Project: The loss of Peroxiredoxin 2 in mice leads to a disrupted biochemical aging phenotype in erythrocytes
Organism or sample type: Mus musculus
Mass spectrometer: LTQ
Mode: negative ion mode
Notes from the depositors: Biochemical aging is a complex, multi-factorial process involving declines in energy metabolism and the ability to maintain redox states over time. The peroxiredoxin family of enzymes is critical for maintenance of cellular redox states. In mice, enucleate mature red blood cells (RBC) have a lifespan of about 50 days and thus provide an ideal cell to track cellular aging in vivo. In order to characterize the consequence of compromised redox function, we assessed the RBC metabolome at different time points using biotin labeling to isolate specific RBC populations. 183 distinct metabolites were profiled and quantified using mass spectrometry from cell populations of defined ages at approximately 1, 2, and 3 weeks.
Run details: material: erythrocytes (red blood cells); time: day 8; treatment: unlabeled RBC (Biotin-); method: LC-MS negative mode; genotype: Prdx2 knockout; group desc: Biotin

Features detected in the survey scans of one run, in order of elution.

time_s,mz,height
327,276.4,2.0e3
328,817.6,1.3e4
328,853.6,8.6e3
328,637.3,7.5e3
328,688.7,7.4e3
328,414.2,6.6e3
328,879.3,6.3e3
328,337.3,6.1e3
328,763.3,5.9e3
328,442.5,5.5e3
328,676.5,3.6e3
328,245.1,3.5e3
328,466.5,2.7e3
328,483.4,1.3e4
328,381.4,1.0e4
328,638.3,8.7e3
328,823.3,8.1e3
328,460.6,7.7e3
328,379.4,7.7e3
328,370.5,6.3e3
328,535.2,6.2e3
328,231.2,6.0e3
328,780.4,6.0e3
328,611.3,5.5e3
328,594.4,4.8e3
328,889.1,4.3e3
328,578.6,3.6e3
328,356.3,3.0e3
328,548.3,2.8e3
328,550.0,1.3e4
328,230.2,1.1e4
328,854.8,8.7e3
328,843.2,8.2e3
328,463.5,7.0e3
328,731.6,6.6e3
328,653.5,6.0e3
328,323.3,5.5e3
328,220.3,4.0e3
328,371.4,3.1e3
329,454.5,8.5e3
329,529.2,8.5e3
329,419.1,8.1e3
329,521.5,7.6e3
329,374.7,7.6e3
329,663.4,5.3e3
329,849.0,3.8e3
329,567.9,3.2e3
329,918.6,1.2e4
329,541.1,1.2e4
329,652.1,1.2e4
329,600.9,1.1e4
329,188.3,1.0e4
329,608.5,9.5e3
329,396.8,8.7e3
329,904.3,8.6e3
329,765.4,7.3e3
329,455.4,6.9e3
329,588.1,6.6e3
329,493.3,6.6e3
329,367.3,6.2e3
329,436.5,5.2e3
329,451.5,4.9e3
329,430.4,3.4e3
330,922.1,1.2e4
330,852.5,1.0e4
330,870.2,8.6e3
330,823.0,8.3e3
330,895.3,7.8e3
330,723.0,7.7e3
330,901.8,6.4e3
330,553.5,6.1e3
330,582.3,5.4e3
330,197.1,5.2e3
330,864.1,4.7e3
330,702.2,4.2e3
330,265.1,3.1e3
330,262.3,2.8e3
330,566.5,2.5e3
330,647.7,1.3e4
330,607.2,9.3e3
330,636.8,9.1e3
330,413.0,6.7e3
330,448.5,6.1e3
330,797.2,6.1e3
330,361.3,5.1e3
330,934.1,2.6e3
330,806.2,1.1e4
330,774.6,8.8e3
330,815.9,7.3e3
330,695.0,6.4e3
330,691.8,5.8e3
330,802.6,5.1e3
330,503.3,4.4e3
330,128.2,4.0e3
331,393.1,1.0e4
331,397.2,9.3e3
331,889.1,8.2e3
331,888.0,8.0e3
331,709.4,7.0e3
331,478.3,6.5e3
331,362.7,6.4e3
331,244.3,6.3e3
331,713.9,3.7e3
331,355.4,1.3e4
331,632.7,1.1e4
331,342.7,1.0e4
331,693.2,9.9e3
331,354.3,7.1e3
331,408.3,6.5e3
331,613.1,6.2e3
331,193.1,5.8e3
331,433.4,5.8e3
331,304.3,5.6e3
331,421.4,5.0e3
331,498.4,4.5e3
331,898.4,3.0e3
332,506.5,1.3e4
332,298.4,1.2e4
332,721.8,1.0e4
332,595.4,9.3e3
332,520.5,8.0e3
332,868.2,7.5e3
332,209.2,4.2e3
332,627.3,4.1e3
332,838.1,4.0e3
332,513.4,4.0e3
332,525.3,3.0e3
332,380.4,1.2e4
332,519.6,1.2e4
332,849.0,8.7e3
332,634.6,6.6e3
332,814.0,5.3e3
332,676.2,5.3e3
332,624.8,5.2e3
332,278.3,5.1e3
332,737.2,4.4e3
332,748.7,4.2e3
332,226.2,3.2e3
332,699.5,2.9e3
332,459.4,1.4e4
332,772.0,8.8e3
332,902.7,7.5e3
332,395.5,6.8e3
332,714.5,6.3e3
332,681.0,6.2e3
332,358.6,4.3e3
332,264.3,4.1e3
332,196.2,3.5e3
332,274.6,3.1e3
332,927.4,2.6e3
333,341.4,1.3e4
333,691.6,1.3e4
333,399.3,8.7e3
333,883.0,8.2e3
333,903.7,7.3e3
333,689.3,6.7e3
333,872.3,6.3e3
333,593.6,5.9e3
333,383.5,5.4e3
333,777.3,5.2e3
333,710.9,4.0e3
333,890.4,3.8e3
333,878.6,3.4e3
333,126.2,2.3e3
333,870.3,1.0e4
333,652.7,6.9e3
333,725.3,5.3e3
333,415.2,5.0e3
333,779.7,4.6e3
333,237.3,3.5e3
333,154.2,3.3e3
333,429.5,3.2e3
333,692.4,1.2e4
333,328.8,1.2e4
333,678.7,9.4e3
333,505.5,8.9e3
333,795.4,6.9e3
333,372.4,5.9e3
333,681.8,5.1e3
333,465.4,4.9e3
333,618.4,3.7e3
333,431.5,3.6e3
333,697.4,3.4e3
333,752.6,3.4e3
333,554.5,3.0e3
334,460.6,1.4e4
334,845.9,1.1e4
334,853.9,8.9e3
334,323.4,8.6e3
334,719.6,8.4e3
334,807.1,8.4e3
334,877.6,8.1e3
334,694.3,8.0e3
334,839.8,7.7e3
334,463.3,7.5e3
334,375.4,6.7e3
334,280.6,6.1e3
334,855.8,6.0e3
334,178.4,5.3e3
334,710.4,5.2e3
